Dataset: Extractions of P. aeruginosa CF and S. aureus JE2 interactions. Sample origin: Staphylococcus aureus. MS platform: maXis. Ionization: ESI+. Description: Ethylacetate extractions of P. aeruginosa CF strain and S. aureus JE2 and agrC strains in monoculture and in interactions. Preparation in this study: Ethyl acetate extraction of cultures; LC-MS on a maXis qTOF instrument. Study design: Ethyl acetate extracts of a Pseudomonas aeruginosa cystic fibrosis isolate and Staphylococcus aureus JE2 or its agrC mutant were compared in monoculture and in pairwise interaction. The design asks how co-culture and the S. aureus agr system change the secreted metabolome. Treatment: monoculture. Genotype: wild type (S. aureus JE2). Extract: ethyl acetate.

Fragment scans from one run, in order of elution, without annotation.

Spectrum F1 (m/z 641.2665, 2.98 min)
[198.977, 7],[221.134, 7],[229.131, 5],[245.033, 6],[277.006, 8],[300.101, 17],[434.171, 11],[434.684, 8],[435.165, 8],[436.665, 9],[437.178, 100],[438.180, 35],[453.144, 7],[626.744, 6]

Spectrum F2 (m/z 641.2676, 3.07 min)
[119.077, 17],[144.025, 12],[229.132, 15],[233.067, 12],[247.056, 14],[300.097, 18],[434.174, 81],[434.674, 53],[435.172, 28],[437.179, 100],[438.180, 35],[475.870, 12],[638.869, 13],[639.282, 13]

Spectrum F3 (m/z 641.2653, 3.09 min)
[119.079, 35],[166.032, 24],[175.039, 20],[233.067, 65],[242.074, 26],[278.079, 16],[300.102, 59],[367.140, 29],[434.170, 100],[434.669, 34],[435.171, 22],[436.182, 24],[437.181, 95],[438.183, 41]

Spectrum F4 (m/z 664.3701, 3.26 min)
[120.085, 4],[303.102, 4],[357.953, 4],[396.324, 5],[403.816, 5],[413.322, 4],[436.158, 4],[437.180, 100],[438.183, 25],[439.183, 11],[474.807, 4],[490.005, 4],[567.120, 4],[649.746, 4]

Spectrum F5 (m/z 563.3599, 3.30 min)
[112.989, 5],[134.103, 6],[166.039, 6],[188.018, 5],[302.247, 5],[317.050, 9],[437.179, 8],[438.175, 9],[439.185, 11],[466.805, 7],[468.798, 8],[488.421, 5],[539.947, 6],[563.359, 100]

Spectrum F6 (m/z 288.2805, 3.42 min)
[98.093, 3],[105.058, 3],[106.082, 13],[135.078, 5],[152.931, 4],[181.062, 4],[212.023, 4],[220.023, 3],[233.086, 9],[236.091, 4],[236.149, 3],[286.265, 3],[286.298, 4],[288.281, 100]

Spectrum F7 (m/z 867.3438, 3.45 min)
[251.257, 5],[311.008, 5],[414.711, 5],[437.181, 5],[445.674, 5],[452.409, 5],[453.151, 100],[454.154, 46],[455.151, 10],[456.142, 13],[467.003, 5],[567.135, 4],[652.275, 5],[756.171, 4]

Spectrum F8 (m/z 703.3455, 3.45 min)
[235.065, 6],[256.275, 5],[268.252, 5],[288.280, 34],[289.280, 12],[430.652, 5],[437.179, 100],[438.179, 34],[439.194, 8],[598.504, 6],[617.545, 5],[651.058, 9],[659.952, 5],[669.054, 5]

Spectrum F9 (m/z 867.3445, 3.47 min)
[119.084, 4],[341.131, 4],[437.183, 13],[438.168, 5],[443.852, 4],[445.657, 4],[452.866, 5],[453.153, 100],[454.158, 24],[455.155, 22],[456.163, 7],[457.165, 4],[554.852, 4],[666.739, 4]

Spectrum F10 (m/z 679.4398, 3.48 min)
[200.119, 9],[250.056, 11],[362.914, 9],[435.178, 10],[437.180, 100],[437.226, 15],[438.182, 26],[439.176, 17],[480.972, 9],[562.426, 9],[572.610, 12],[653.134, 9],[677.222, 9],[679.435, 23]

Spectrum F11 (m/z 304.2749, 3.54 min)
[116.067, 7],[118.081, 5],[122.077, 11],[127.887, 4],[144.018, 4],[179.037, 5],[185.006, 4],[236.085, 4],[245.065, 4],[256.158, 4],[256.258, 21],[257.266, 6],[265.923, 5],[304.275, 100]

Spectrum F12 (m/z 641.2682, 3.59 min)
[166.034, 15],[175.038, 13],[220.043, 10],[233.069, 20],[300.103, 22],[367.137, 25],[368.146, 14],[434.173, 100],[434.673, 76],[435.180, 20],[435.670, 20],[437.179, 29],[453.139, 8],[641.273, 12]

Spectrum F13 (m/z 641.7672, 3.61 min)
[119.082, 11],[166.033, 16],[233.069, 34],[285.097, 9],[367.139, 12],[392.109, 13],[434.172, 100],[434.672, 78],[435.181, 24],[437.182, 24],[438.797, 8],[453.139, 10],[468.423, 9],[535.936, 8]

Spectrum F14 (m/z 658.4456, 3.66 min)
[93.881, 8],[94.910, 7],[166.044, 8],[244.253, 34],[270.002, 6],[279.942, 6],[437.178, 100],[438.187, 26],[439.184, 9],[448.679, 6],[519.609, 7],[572.034, 7],[594.033, 7],[597.905, 7]

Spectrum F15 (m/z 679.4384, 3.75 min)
[203.018, 11],[222.056, 9],[263.087, 12],[435.992, 9],[437.181, 100],[438.178, 30],[440.186, 17],[453.134, 18],[453.655, 10],[468.987, 10],[514.527, 10],[562.100, 9],[638.713, 10],[679.437, 81]

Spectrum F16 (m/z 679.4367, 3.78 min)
[140.991, 7],[229.903, 6],[245.043, 5],[303.107, 5],[344.858, 6],[437.178, 100],[438.039, 6],[438.182, 69],[439.190, 10],[440.191, 5],[470.018, 6],[501.442, 6],[592.375, 5],[679.438, 46]

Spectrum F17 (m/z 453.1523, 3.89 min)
[97.096, 8],[119.082, 8],[120.085, 9],[123.983, 10],[150.996, 10],[162.032, 11],[177.048, 10],[195.932, 9],[258.968, 9],[322.731, 9],[343.141, 11],[410.845, 9],[432.756, 8],[453.154, 100]

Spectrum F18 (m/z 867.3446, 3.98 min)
[117.070, 2],[134.994, 3],[135.076, 2],[143.994, 2],[157.102, 2],[253.001, 2],[438.207, 3],[453.154, 100],[454.157, 31],[455.153, 16],[456.146, 5],[512.668, 2],[660.223, 2],[867.333, 3]

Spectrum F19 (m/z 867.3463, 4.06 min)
[151.113, 5],[352.969, 5],[354.160, 4],[437.180, 11],[453.054, 5],[453.152, 100],[454.154, 32],[455.156, 19],[456.162, 6],[457.997, 4],[464.314, 5],[582.573, 5],[636.121, 5],[727.158, 5]

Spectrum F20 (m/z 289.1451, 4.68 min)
[97.073, 8],[175.858, 10],[182.030, 10],[185.003, 9],[197.106, 11],[212.913, 9],[216.922, 8],[223.074, 8],[225.910, 9],[233.086, 37],[233.910, 8],[234.091, 12],[272.923, 8],[289.142, 100]

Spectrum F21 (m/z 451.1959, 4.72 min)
[252.903, 8],[300.878, 8],[302.019, 10],[318.874, 8],[323.135, 8],[324.891, 8],[348.853, 8],[353.370, 8],[397.359, 8],[400.360, 9],[414.715, 8],[447.327, 8],[448.696, 11],[451.194, 100]

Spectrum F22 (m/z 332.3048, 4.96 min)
[73.065, 8],[118.084, 14],[200.854, 8],[284.285, 47],[285.289, 21],[288.947, 8],[289.144, 100],[290.899, 18],[291.059, 8],[298.962, 8],[302.694, 8],[307.154, 9],[308.168, 8],[332.305, 92]

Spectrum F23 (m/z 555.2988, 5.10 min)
[144.092, 5],[177.018, 11],[233.085, 18],[250.932, 5],[281.746, 5],[289.144, 100],[290.147, 8],[305.373, 5],[307.156, 14],[371.318, 5],[407.869, 5],[410.853, 6],[437.176, 10],[544.266, 6]

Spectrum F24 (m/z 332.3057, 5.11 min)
[198.918, 4],[229.963, 4],[233.082, 6],[244.990, 4],[284.287, 4],[285.302, 4],[289.145, 100],[289.204, 4],[290.149, 27],[291.155, 4],[307.155, 13],[308.163, 7],[330.178, 5],[330.289, 6]

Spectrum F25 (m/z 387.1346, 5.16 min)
[121.027, 7],[122.079, 14],[195.052, 7],[232.861, 6],[233.087, 15],[267.161, 9],[282.880, 7],[289.143, 100],[289.252, 8],[290.150, 19],[291.145, 6],[303.075, 7],[307.157, 13],[384.191, 7]

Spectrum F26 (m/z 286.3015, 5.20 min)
[117.968, 20],[120.966, 33],[174.975, 19],[177.020, 21],[189.831, 22],[213.911, 20],[226.925, 41],[233.084, 100],[234.114, 20],[251.094, 40],[260.900, 22],[261.901, 21],[272.923, 25],[286.298, 100]

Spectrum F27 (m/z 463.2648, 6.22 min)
[121.062, 7],[124.078, 7],[133.079, 6],[199.118, 7],[211.137, 7],[319.913, 8],[331.865, 7],[339.886, 7],[366.130, 7],[421.139, 7],[431.321, 7],[451.195, 7],[460.765, 16],[463.260, 100]

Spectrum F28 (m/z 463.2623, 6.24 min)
[89.060, 11],[125.129, 7],[133.080, 7],[210.920, 7],[232.111, 7],[383.158, 9],[388.024, 7],[426.416, 8],[431.015, 7],[446.838, 7],[449.328, 7],[460.259, 10],[460.753, 8],[463.264, 100]

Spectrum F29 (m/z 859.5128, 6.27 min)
[185.958, 10],[264.992, 7],[345.172, 8],[388.000, 7],[622.188, 7],[645.683, 9],[686.212, 7],[687.114, 7],[724.220, 7],[743.174, 8],[760.665, 7],[767.840, 7],[788.660, 7],[859.512, 100]

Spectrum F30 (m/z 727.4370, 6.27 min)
[172.029, 8],[448.860, 7],[463.242, 9],[484.969, 8],[540.743, 9],[562.798, 8],[566.800, 13],[596.864, 9],[605.800, 8],[630.016, 7],[684.404, 10],[686.416, 8],[722.716, 9],[727.434, 100]

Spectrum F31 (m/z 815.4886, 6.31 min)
[115.962, 8],[278.103, 7],[373.084, 6],[418.782, 9],[500.734, 7],[588.236, 9],[606.736, 7],[639.342, 6],[646.139, 7],[657.219, 6],[704.718, 6],[728.979, 7],[773.630, 7],[815.491, 100]

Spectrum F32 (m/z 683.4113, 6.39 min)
[228.144, 4],[335.111, 4],[365.139, 5],[367.168, 9],[420.221, 4],[477.986, 4],[510.444, 4],[517.710, 4],[524.775, 4],[524.830, 4],[594.571, 4],[597.308, 5],[680.468, 4],[683.411, 100]

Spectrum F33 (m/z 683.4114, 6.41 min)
[142.054, 4],[243.904, 6],[295.072, 5],[331.898, 4],[367.157, 8],[368.170, 6],[408.034, 5],[487.774, 5],[551.832, 5],[570.307, 4],[583.347, 5],[596.752, 5],[666.425, 6],[683.411, 100]

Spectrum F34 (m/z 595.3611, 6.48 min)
[170.090, 5],[285.138, 5],[343.879, 4],[428.832, 4],[466.435, 4],[467.816, 5],[485.337, 4],[487.251, 5],[493.244, 4],[514.563, 5],[516.797, 5],[592.419, 4],[593.063, 5],[595.363, 100]

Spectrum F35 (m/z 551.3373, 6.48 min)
[141.045, 6],[193.098, 6],[201.052, 7],[249.157, 7],[287.147, 7],[301.130, 10],[348.816, 8],[351.867, 7],[352.017, 7],[379.872, 7],[392.853, 8],[450.738, 7],[533.671, 8],[551.339, 100]

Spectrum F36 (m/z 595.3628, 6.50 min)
[195.108, 3],[258.274, 3],[303.123, 4],[315.166, 3],[404.140, 3],[429.954, 3],[461.394, 3],[469.218, 3],[476.825, 3],[501.246, 3],[509.263, 4],[551.043, 3],[563.568, 3],[595.365, 100]

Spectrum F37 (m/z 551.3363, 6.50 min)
[155.058, 9],[239.171, 8],[297.168, 7],[324.840, 7],[341.179, 8],[451.910, 8],[453.052, 7],[456.831, 8],[465.954, 7],[479.236, 7],[479.284, 9],[529.747, 11],[535.171, 8],[551.334, 100]

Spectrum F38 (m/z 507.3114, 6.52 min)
[145.015, 7],[171.063, 11],[322.863, 6],[350.861, 6],[353.108, 7],[355.854, 6],[367.890, 6],[370.839, 6],[383.216, 7],[407.186, 6],[411.386, 6],[437.069, 6],[472.403, 7],[507.316, 100]

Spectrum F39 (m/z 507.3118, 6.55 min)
[171.132, 9],[186.080, 8],[202.998, 8],[246.097, 9],[295.876, 9],[300.885, 10],[321.884, 8],[335.975, 11],[341.863, 8],[426.305, 8],[430.325, 9],[436.208, 15],[475.813, 10],[507.314, 100]

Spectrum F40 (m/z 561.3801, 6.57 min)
[224.101, 9],[313.361, 10],[330.837, 9],[335.312, 9],[383.142, 14],[437.171, 11],[438.191, 12],[461.248, 11],[485.421, 10],[496.800, 9],[500.800, 10],[515.226, 11],[559.506, 9],[561.377, 100]

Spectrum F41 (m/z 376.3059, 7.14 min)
[133.059, 9],[135.052, 10],[189.023, 10],[291.151, 9],[293.154, 10],[307.069, 9],[320.939, 14],[327.338, 12],[329.871, 12],[337.151, 10],[353.018, 11],[366.003, 9],[374.281, 20],[376.304, 100]

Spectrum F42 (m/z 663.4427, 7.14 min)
[206.138, 5],[262.184, 6],[313.861, 6],[321.238, 6],[323.930, 8],[334.263, 12],[335.270, 10],[348.275, 6],[349.138, 7],[494.726, 5],[542.707, 7],[579.622, 7],[649.162, 6],[663.445, 100]

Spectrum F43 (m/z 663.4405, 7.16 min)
[177.101, 6],[242.061, 5],[329.152, 6],[337.145, 6],[348.277, 10],[376.311, 8],[379.129, 5],[457.771, 6],[495.254, 7],[539.767, 5],[552.309, 10],[564.887, 6],[578.746, 5],[663.444, 100]

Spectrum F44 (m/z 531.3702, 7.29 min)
[140.080, 5],[290.268, 5],[389.892, 5],[417.325, 5],[441.817, 7],[452.066, 4],[464.880, 4],[465.490, 6],[488.346, 4],[500.328, 4],[519.486, 4],[527.802, 4],[529.326, 5],[531.369, 100]

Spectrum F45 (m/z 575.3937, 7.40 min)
[234.037, 5],[307.051, 5],[372.854, 5],[463.264, 6],[468.250, 5],[480.086, 5],[484.470, 5],[486.939, 5],[500.088, 6],[508.706, 5],[512.790, 6],[560.012, 6],[573.305, 5],[575.395, 100]

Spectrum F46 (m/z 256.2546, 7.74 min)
[87.963, 6],[102.097, 5],[144.061, 7],[146.949, 5],[185.077, 6],[186.933, 6],[199.916, 6],[203.929, 5],[215.027, 5],[227.078, 5],[234.933, 9],[254.170, 7],[254.243, 5],[256.255, 100]

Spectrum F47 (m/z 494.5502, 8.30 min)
[146.826, 9],[177.104, 9],[212.916, 9],[244.299, 9],[270.309, 9],[286.874, 9],[319.987, 10],[320.896, 8],[422.954, 10],[434.364, 10],[470.924, 10],[481.312, 9],[487.849, 9],[494.551, 100]

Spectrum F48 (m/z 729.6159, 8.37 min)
[181.086, 6],[281.195, 6],[340.734, 6],[376.306, 100],[377.307, 18],[378.301, 10],[414.123, 6],[584.106, 6],[616.729, 6],[685.409, 9],[686.408, 6],[687.415, 6],[694.913, 6],[727.233, 9]

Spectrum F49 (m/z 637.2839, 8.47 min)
[147.111, 25],[175.014, 13],[239.037, 25],[337.015, 57],[338.015, 14],[393.071, 46],[394.077, 13],[469.109, 27],[525.157, 31],[526.160, 15],[581.224, 59],[582.235, 11],[606.378, 13],[637.284, 100]

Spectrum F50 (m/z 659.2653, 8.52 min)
[129.090, 6],[132.025, 7],[392.155, 6],[413.925, 7],[439.202, 12],[443.491, 6],[452.964, 5],[495.249, 13],[551.307, 9],[578.928, 5],[581.512, 6],[593.790, 6],[629.876, 7],[659.267, 100]

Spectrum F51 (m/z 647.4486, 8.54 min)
[118.122, 6],[122.077, 7],[122.093, 7],[181.080, 7],[228.126, 6],[321.263, 7],[366.940, 7],[371.161, 7],[372.247, 6],[381.290, 7],[503.798, 7],[637.300, 9],[643.263, 7],[647.447, 100]

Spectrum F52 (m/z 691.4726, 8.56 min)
[122.077, 3],[147.113, 4],[162.105, 3],[165.084, 3],[306.839, 3],[346.086, 3],[391.832, 3],[437.185, 4],[459.822, 3],[577.990, 3],[592.205, 3],[659.277, 4],[669.824, 3],[691.475, 100]

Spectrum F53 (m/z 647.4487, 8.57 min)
[122.080, 8],[183.062, 8],[235.120, 10],[284.774, 9],[375.796, 7],[390.788, 9],[396.835, 8],[548.784, 8],[553.240, 15],[554.749, 8],[595.596, 8],[635.408, 8],[643.914, 8],[647.452, 100]

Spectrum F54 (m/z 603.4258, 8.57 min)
[144.080, 8],[199.121, 8],[204.956, 12],[286.301, 11],[308.850, 9],[332.685, 9],[387.737, 9],[451.186, 13],[478.269, 9],[483.261, 10],[553.020, 8],[591.513, 9],[595.902, 11],[603.423, 100]

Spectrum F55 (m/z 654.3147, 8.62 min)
[122.078, 29],[147.113, 43],[149.126, 30],[181.075, 35],[283.111, 34],[313.104, 29],[337.010, 42],[393.066, 42],[403.740, 32],[525.156, 53],[581.223, 82],[637.290, 100],[637.501, 34],[638.293, 68]

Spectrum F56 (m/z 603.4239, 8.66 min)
[95.081, 4],[129.067, 6],[171.023, 4],[227.949, 4],[273.147, 5],[277.102, 4],[286.299, 7],[331.771, 4],[340.283, 4],[490.591, 4],[535.954, 4],[561.708, 5],[601.506, 4],[603.425, 100]

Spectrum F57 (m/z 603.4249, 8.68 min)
[112.037, 2],[226.946, 5],[287.305, 2],[368.065, 3],[420.816, 2],[433.755, 2],[446.296, 3],[451.956, 3],[474.100, 2],[548.266, 2],[599.746, 2],[599.868, 2],[601.314, 2],[603.425, 100]

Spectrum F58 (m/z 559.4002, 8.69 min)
[277.161, 4],[282.271, 4],[288.900, 4],[330.102, 4],[354.898, 4],[383.684, 5],[409.910, 4],[463.885, 4],[476.000, 5],[513.601, 5],[539.438, 4],[543.931, 4],[556.428, 4],[559.399, 100]

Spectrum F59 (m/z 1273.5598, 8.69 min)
[357.271, 4],[412.262, 4],[441.030, 3],[525.168, 8],[558.261, 3],[581.222, 51],[582.224, 15],[636.607, 4],[637.286, 100],[638.288, 42],[639.286, 13],[641.277, 4],[659.245, 4],[1273.563, 22]

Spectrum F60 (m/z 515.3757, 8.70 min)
[106.075, 8],[147.111, 11],[177.101, 7],[226.946, 9],[276.264, 9],[298.150, 8],[309.172, 7],[377.859, 7],[381.823, 7],[475.266, 7],[503.530, 8],[512.348, 8],[512.582, 10],[515.375, 100]

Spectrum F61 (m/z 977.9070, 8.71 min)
[339.273, 4],[582.221, 3],[637.288, 6],[654.301, 2],[659.265, 100],[659.777, 3],[660.270, 50],[661.272, 9],[662.278, 2],[677.260, 2],[975.420, 3],[977.909, 21]

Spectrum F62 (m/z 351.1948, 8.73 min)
[210.074, 4],[223.075, 11],[250.028, 4],[250.079, 4],[251.072, 100],[252.075, 17],[253.082, 6],[277.117, 4],[278.107, 6],[294.127, 21],[295.128, 14],[307.132, 5],[349.172, 5],[351.195, 51]

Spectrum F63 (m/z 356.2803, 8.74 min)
[131.085, 10],[166.075, 8],[212.133, 10],[220.924, 7],[235.129, 11],[259.933, 13],[266.231, 8],[272.891, 9],[284.029, 11],[286.055, 8],[295.271, 11],[313.269, 8],[336.329, 7],[356.281, 100]

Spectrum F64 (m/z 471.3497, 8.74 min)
[65.907, 6],[144.068, 5],[218.152, 6],[232.108, 6],[242.913, 7],[254.136, 6],[257.031, 11],[369.128, 6],[384.733, 6],[385.894, 7],[446.842, 6],[467.145, 5],[469.289, 6],[471.350, 100]

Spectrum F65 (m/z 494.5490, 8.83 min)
[125.129, 5],[162.042, 5],[195.119, 4],[226.940, 7],[270.310, 10],[274.145, 5],[283.156, 6],[299.299, 4],[322.852, 5],[331.204, 5],[399.261, 5],[434.240, 6],[464.344, 5],[494.550, 100]

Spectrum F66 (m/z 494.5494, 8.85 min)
[59.027, 6],[128.146, 7],[133.077, 5],[144.053, 5],[242.284, 5],[270.316, 5],[279.206, 5],[302.209, 5],[315.220, 6],[349.798, 5],[369.782, 6],[411.075, 5],[492.771, 6],[494.548, 100]

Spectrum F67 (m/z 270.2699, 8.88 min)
[108.949, 8],[135.080, 9],[154.068, 6],[185.882, 6],[199.933, 5],[212.225, 6],[218.196, 7],[223.000, 8],[246.956, 8],[257.114, 7],[270.269, 100]

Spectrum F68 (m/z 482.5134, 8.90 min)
[171.106, 8],[211.163, 11],[226.250, 13],[241.937, 9],[254.272, 22],[257.228, 9],[258.265, 23],[275.240, 10],[282.303, 10],[331.202, 9],[341.248, 9],[395.247, 9],[465.501, 11],[482.512, 100]

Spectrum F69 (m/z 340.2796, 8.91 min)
[169.965, 22],[174.134, 17],[207.950, 19],[229.101, 17],[229.924, 17],[258.241, 18],[276.716, 19],[285.688, 18],[285.732, 17],[295.187, 39],[296.187, 19],[313.191, 58],[338.113, 17],[340.279, 100]

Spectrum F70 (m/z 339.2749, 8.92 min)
[101.064, 6],[257.240, 8],[258.233, 8],[276.207, 11],[294.224, 14],[294.726, 10],[295.185, 17],[303.212, 6],[313.192, 15],[331.204, 9],[332.202, 11],[334.998, 7],[337.235, 6],[339.274, 100]

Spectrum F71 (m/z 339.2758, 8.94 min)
[257.242, 17],[258.238, 5],[275.246, 4],[276.205, 7],[285.218, 8],[289.171, 4],[294.220, 12],[294.718, 10],[295.184, 14],[296.183, 6],[303.223, 6],[313.195, 29],[331.206, 15],[339.276, 100]

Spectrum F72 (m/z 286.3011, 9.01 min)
[53.040, 2],[79.043, 2],[102.090, 5],[130.121, 3],[154.056, 2],[158.156, 2],[173.166, 2],[185.109, 2],[197.954, 3],[267.268, 2],[268.279, 2],[284.190, 4],[284.285, 53],[286.302, 100]

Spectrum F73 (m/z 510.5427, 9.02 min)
[254.286, 14],[255.283, 10],[270.306, 20],[278.170, 13],[281.208, 12],[282.306, 11],[286.308, 13],[296.849, 11],[301.200, 11],[311.214, 10],[318.231, 13],[451.131, 11],[492.539, 11],[510.541, 100]

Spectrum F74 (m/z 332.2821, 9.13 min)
[140.958, 6],[151.140, 5],[154.145, 5],[158.021, 6],[215.170, 5],[223.199, 5],[226.805, 8],[228.159, 5],[265.216, 8],[296.935, 5],[297.065, 5],[317.298, 5],[332.280, 100]

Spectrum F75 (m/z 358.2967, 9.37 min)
[83.880, 7],[166.069, 7],[177.154, 6],[178.059, 7],[225.934, 6],[238.947, 8],[267.262, 6],[289.875, 7],[300.288, 5],[308.179, 6],[316.377, 6],[321.181, 7],[356.290, 6],[358.295, 100]

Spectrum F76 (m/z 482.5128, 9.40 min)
[95.092, 10],[144.061, 15],[145.061, 14],[226.245, 8],[254.275, 15],[260.296, 9],[334.328, 9],[358.296, 15],[359.308, 12],[445.518, 9],[464.496, 13],[465.502, 9],[480.504, 35],[482.516, 100]

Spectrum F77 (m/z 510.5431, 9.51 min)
[109.014, 8],[135.050, 8],[144.073, 8],[254.280, 12],[255.271, 9],[258.272, 14],[282.293, 12],[300.885, 9],[324.869, 8],[338.303, 9],[469.862, 9],[492.534, 11],[508.571, 15],[510.545, 100]

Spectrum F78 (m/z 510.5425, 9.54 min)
[133.061, 11],[254.275, 22],[255.270, 12],[258.270, 12],[282.308, 15],[284.301, 11],[286.304, 17],[338.359, 13],[363.414, 11],[380.727, 10],[491.990, 11],[492.535, 25],[508.553, 30],[510.542, 100]

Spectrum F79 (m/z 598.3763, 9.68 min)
[133.081, 7],[155.095, 7],[177.104, 8],[226.949, 9],[262.152, 7],[263.116, 12],[264.108, 9],[312.315, 7],[587.398, 9],[587.894, 12],[595.908, 7],[596.391, 7],[596.457, 8],[598.377, 100]

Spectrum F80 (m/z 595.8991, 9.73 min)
[144.032, 49],[182.169, 30],[263.120, 29],[270.296, 36],[277.157, 32],[284.804, 28],[301.991, 29],[311.293, 38],[412.492, 33],[494.544, 32],[575.008, 33],[587.901, 33],[592.850, 29],[595.901, 100]

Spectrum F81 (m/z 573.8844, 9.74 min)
[133.086, 68],[221.131, 52],[235.113, 56],[296.270, 59],[322.684, 54],[342.861, 58],[378.203, 48],[380.051, 48],[439.214, 64],[450.252, 54],[524.611, 53],[565.877, 74],[566.340, 52],[573.886, 100]

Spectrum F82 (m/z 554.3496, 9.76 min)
[133.081, 17],[158.958, 11],[177.104, 12],[235.113, 11],[292.912, 11],[294.919, 12],[420.874, 18],[505.268, 11],[543.370, 11],[543.882, 13],[551.617, 13],[552.350, 25],[552.602, 15],[554.354, 100]

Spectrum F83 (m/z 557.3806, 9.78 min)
[133.082, 8],[155.088, 8],[240.216, 8],[250.727, 8],[299.079, 8],[333.390, 8],[437.180, 12],[488.231, 11],[493.394, 8],[554.354, 100],[554.855, 42],[555.361, 29],[555.849, 25],[557.382, 20]

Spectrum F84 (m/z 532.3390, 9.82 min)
[218.770, 9],[338.328, 9],[395.215, 17],[395.722, 9],[406.235, 11],[437.227, 9],[445.669, 12],[521.354, 10],[521.845, 15],[522.848, 17],[525.249, 9],[529.868, 10],[530.370, 11],[532.337, 100]

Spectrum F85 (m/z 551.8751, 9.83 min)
[132.071, 44],[232.117, 38],[296.325, 39],[342.345, 48],[343.027, 36],[380.280, 40],[417.719, 41],[432.260, 40],[460.424, 41],[515.909, 49],[543.361, 93],[543.880, 70],[544.382, 44],[551.878, 100]

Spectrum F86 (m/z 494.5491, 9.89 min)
[107.963, 2],[170.960, 2],[246.109, 2],[270.298, 5],[302.043, 2],[358.710, 3],[449.370, 2],[451.110, 2],[455.347, 2],[482.583, 3],[487.545, 2],[491.261, 2],[492.385, 4],[494.549, 100]

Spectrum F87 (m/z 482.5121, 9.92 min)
[145.058, 5],[182.893, 5],[226.242, 5],[230.238, 8],[254.277, 8],[256.254, 6],[258.269, 6],[259.275, 5],[461.241, 5],[480.259, 5],[480.343, 6],[480.420, 6],[480.502, 59],[482.515, 100]

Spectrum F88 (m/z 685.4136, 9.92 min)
[122.078, 7],[218.081, 6],[323.218, 9],[329.235, 11],[359.226, 8],[399.253, 6],[402.158, 6],[532.332, 7],[573.734, 6],[607.461, 7],[613.279, 7],[663.802, 7],[682.354, 6],[685.413, 100]

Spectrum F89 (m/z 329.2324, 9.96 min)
[46.004, 10],[80.048, 10],[89.058, 9],[90.908, 10],[124.116, 10],[125.094, 9],[240.259, 9],[250.251, 9],[267.258, 9],[285.271, 10],[286.271, 18],[286.789, 10],[326.334, 9],[329.232, 100]

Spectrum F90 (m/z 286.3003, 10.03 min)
[97.100, 5],[141.931, 8],[148.892, 8],[155.177, 5],[176.056, 5],[201.195, 5],[203.864, 5],[217.119, 5],[223.919, 5],[259.317, 6],[273.325, 7],[284.300, 6],[284.325, 10],[286.300, 100]

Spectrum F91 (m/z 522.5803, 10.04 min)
[135.054, 9],[162.067, 8],[182.142, 10],[194.058, 9],[222.058, 9],[240.921, 9],[270.312, 10],[292.807, 9],[336.230, 10],[455.158, 8],[488.322, 14],[506.697, 8],[519.548, 9],[522.580, 100]
